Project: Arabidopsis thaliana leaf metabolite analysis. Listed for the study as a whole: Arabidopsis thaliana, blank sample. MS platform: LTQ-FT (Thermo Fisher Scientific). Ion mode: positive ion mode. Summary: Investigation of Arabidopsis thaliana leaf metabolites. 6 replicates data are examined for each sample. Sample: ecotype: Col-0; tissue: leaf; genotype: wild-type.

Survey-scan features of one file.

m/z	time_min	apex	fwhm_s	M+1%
308.001	0.12	7.0e4	7	-
309.998	0.20	8.1e4	13	-
308.001	0.28	8.5e4	25	-
308.001	0.70	8.6e4	8	-
309.999	0.79	7.8e4	5	-
308.001	0.81	9.3e4	5	-
309.998	0.82	9.4e4	8	-
309.998	1.01	8.5e4	11	14
308.001	1.15	8.5e4	4	-
308.001	1.25	7.5e4	7	-
309.998	1.34	8.6e4	22	-
308.001	1.46	8.1e4	12	13
308.001	1.83	8.6e4	6	11
309.998	1.98	9.1e4	22	-
308.001	1.98	8.7e4	14	-
1102.701	2.07	3.8e5	25	-
1101.697	2.13	6.0e5	25	-
1103.704	2.13	1.5e5	10	-
308.002	2.36	9.0e4	5	-
309.998	2.36	8.3e4	21	-
553.262	2.36	4.9e4	24	-
308.001	2.52	7.0e4	11	-
308.002	2.80	7.4e4	5	-
309.998	2.83	8.6e4	4	-
309.998	2.94	7.5e4	9	-
309.998	3.10	8.8e4	10	14
309.998	3.31	6.8e4	6	-
309.998	3.36	7.4e4	14	-
309.998	3.77	9.7e4	8	-
308.001	3.79	8.7e4	10	-
309.999	3.89	7.4e4	9	19
308.001	3.92	6.3e4	5	-
308.001	4.13	8.4e4	6	-
309.998	4.13	8.4e4	12	-
308.001	4.26	7.6e4	17	-
1125.685	4.29	4.6e4	12	-
309.999	4.34	6.8e4	4	-
309.998	4.58	5.8e4	9	-
308.001	4.60	8.1e4	25	-
309.998	4.83	8.9e4	10	-
553.262	4.83	4.8e4	15	-
308.003	4.91	6.2e4	6	-
609.280	5.01	2.4e6	4	32
1101.696	5.01	1.8e6	3	73
810.415	5.01	1.1e6	4	92
308.000	5.01	7.5e5	4	11
267.951	5.01	1.3e5	2	-
810.889	5.01	5.9e4	3	-
1139.651	5.02	3.9e6	2	64
235.180	5.02	3.8e5	3	-
311.995	5.02	2.3e5	2	-
380.775	5.14	5.6e4	9	-
290.847	5.19	1.5e5	5	-
1139.654	5.19	9.2e4	5	85
374.809	5.19	6.6e4	6	-
287.162	5.19	5.8e4	16	-
542.732	5.19	5.4e4	5	-
458.770	5.20	6.5e4	6	-
532.703	5.20	5.4e4	4	-
448.741	5.20	5.1e4	5	-
364.780	5.20	4.7e4	5	-
381.079	5.37	6.5e4	7	-
235.181	5.40	4.7e4	3	-
258.110	5.42	5.8e4	4	-
258.110	5.46	5.1e4	5	-
609.280	5.49	7.0e4	12	36
235.181	5.56	6.3e4	6	18
235.180	5.59	7.0e4	7	17
235.181	5.67	6.9e4	11	-
1139.651	5.76	5.8e4	11	-
1123.677	5.86	8.4e4	16	-
1124.681	5.93	5.2e4	21	-
522.203	6.00	6.6e4	7	19
360.150	6.03	3.0e5	6	15
381.079	6.04	1.4e5	8	13
365.105	6.04	7.0e4	7	16
490.176	6.06	8.1e4	6	-
1123.678	6.13	8.6e4	19	69
235.181	6.23	9.0e4	17	-
309.998	6.32	6.0e4	5	-
609.280	6.34	9.0e4	17	-
810.414	6.34	6.9e4	6	86
344.083	6.38	7.0e4	4	-
675.086	6.38	5.9e4	4	-
358.099	6.40	7.0e5	5	13
438.056	6.40	4.7e5	5	12
358.102	6.40	9.5e4	4	-
781.132	6.40	9.5e4	4	-
785.119	6.40	7.9e4	4	-
1101.166	6.40	6.6e4	4	-
795.148	6.41	2.3e5	5	31
875.104	6.41	1.5e5	5	24
1101.697	6.41	1.3e5	10	60
599.125	6.43	4.1e5	4	19
892.130	6.43	4.8e4	6	-
555.135	6.46	2.9e5	5	17
1050.208	6.46	1.6e5	6	39
455.082	6.46	1.3e5	9	-
476.012	6.47	5.8e4	10	-
235.180	6.52	1.4e5	9	-
308.001	6.58	6.8e4	22	-
376.038	6.59	7.4e4	72	-
309.998	6.61	6.9e4	12	-
235.181	6.68	1.4e5	26	-
378.035	6.68	6.9e4	34	15
235.181	6.85	1.1e5	4	-
235.181	6.98	1.1e5	4	-
235.181	7.07	1.2e5	6	-
235.181	7.16	1.3e5	3	14
810.916	7.16	1.0e5	66	-
309.998	7.16	6.6e4	44	-
235.181	7.33	1.2e5	6	17
235.180	7.36	1.1e5	8	18
235.180	7.42	1.1e5	10	-
235.181	7.61	1.3e5	11	-
235.181	7.73	7.9e4	4	-
810.414	7.80	1.1e5	166	-
309.998	7.80	4.8e4	11	-
309.998	7.98	5.6e4	12	-
308.001	8.09	5.8e4	21	15
235.181	8.26	1.1e5	15	16
235.181	8.43	9.3e4	3	-
309.998	8.45	5.6e4	12	15
235.180	8.52	1.1e5	13	-
235.181	8.59	5.3e4	5	-
235.180	8.62	9.7e4	7	-
309.998	8.71	4.8e4	8	16
235.181	8.88	9.0e4	4	21
235.180	8.91	1.0e5	19	18
309.998	8.91	4.8e4	6	-
348.070	9.05	8.3e4	4	-
664.116	9.07	5.1e4	4	-
235.180	9.19	1.0e5	18	-
309.998	9.27	5.5e4	13	-
235.181	9.28	9.8e4	5	17
1123.677	9.38	1.3e5	88	68
235.181	9.38	9.9e4	7	5
235.180	9.45	1.1e5	7	-
460.038	9.50	5.3e4	13	-
438.056	9.53	1.9e5	9	14
455.082	9.53	1.6e5	10	13
795.147	9.53	5.0e4	7	-
358.099	9.55	1.4e5	9	15
235.181	9.56	1.2e5	13	-
1046.329	9.56	5.6e4	12	47
308.001	9.72	5.0e4	7	-
235.181	9.75	1.1e5	18	16
309.998	9.84	6.3e4	27	-
615.035	9.92	8.3e4	18	19
438.980	9.93	5.6e4	16	13
309.998	9.95	5.4e4	11	-
424.102	9.98	1.1e5	44	-
437.973	9.98	5.3e4	16	-
235.181	10.19	1.0e5	18	13
235.181	10.39	9.3e4	4	-
235.181	10.49	1.1e5	27	-
615.035	10.65	7.6e4	18	22
309.998	10.67	5.9e4	6	-
235.181	10.76	1.1e5	19	-
309.998	10.85	5.8e4	25	15
308.001	10.85	5.6e4	6	-
235.181	10.96	9.3e4	4	21
235.181	11.13	1.0e5	10	-
235.180	11.23	1.1e5	15	-
307.083	11.24	4.7e4	7	-
613.159	11.26	6.5e4	6	-
424.102	11.29	2.7e5	8	17
308.001	11.40	5.0e4	5	18
235.181	11.43	1.0e5	6	15
235.181	11.60	1.2e5	6	-
424.102	11.66	2.1e5	8	17
235.180	11.78	1.0e5	6	-
309.999	12.03	4.8e4	4	-
235.180	12.05	1.4e5	11	17
235.181	12.14	1.3e5	5	-
376.038	12.14	9.1e4	31	-
308.001	12.15	7.3e4	61	19
235.180	12.17	1.6e5	11	-
309.999	12.20	5.6e4	6	-
235.181	12.40	1.5e5	4	-
309.998	12.41	6.7e4	4	28
378.035	12.43	9.0e4	72	-
309.998	12.44	9.3e4	22	20
235.181	12.49	1.5e5	17	15
376.039	12.54	7.0e4	8	-
235.181	12.58	1.0e5	4	-
309.998	12.61	5.9e4	30	-
308.001	12.63	6.0e4	5	-
235.180	12.89	1.2e5	11	20
235.181	13.05	1.0e5	4	16
235.180	13.08	1.1e5	12	14
235.181	13.26	1.1e5	18	-
308.001	13.40	4.8e4	5	-
235.181	13.51	1.0e5	6	-
235.180	13.54	1.0e5	13	-
235.181	13.72	1.1e5	15	17
309.999	13.83	5.1e4	5	-
235.180	13.91	1.0e5	19	-
235.181	14.19	1.2e5	6	-
235.180	14.37	1.1e5	19	-
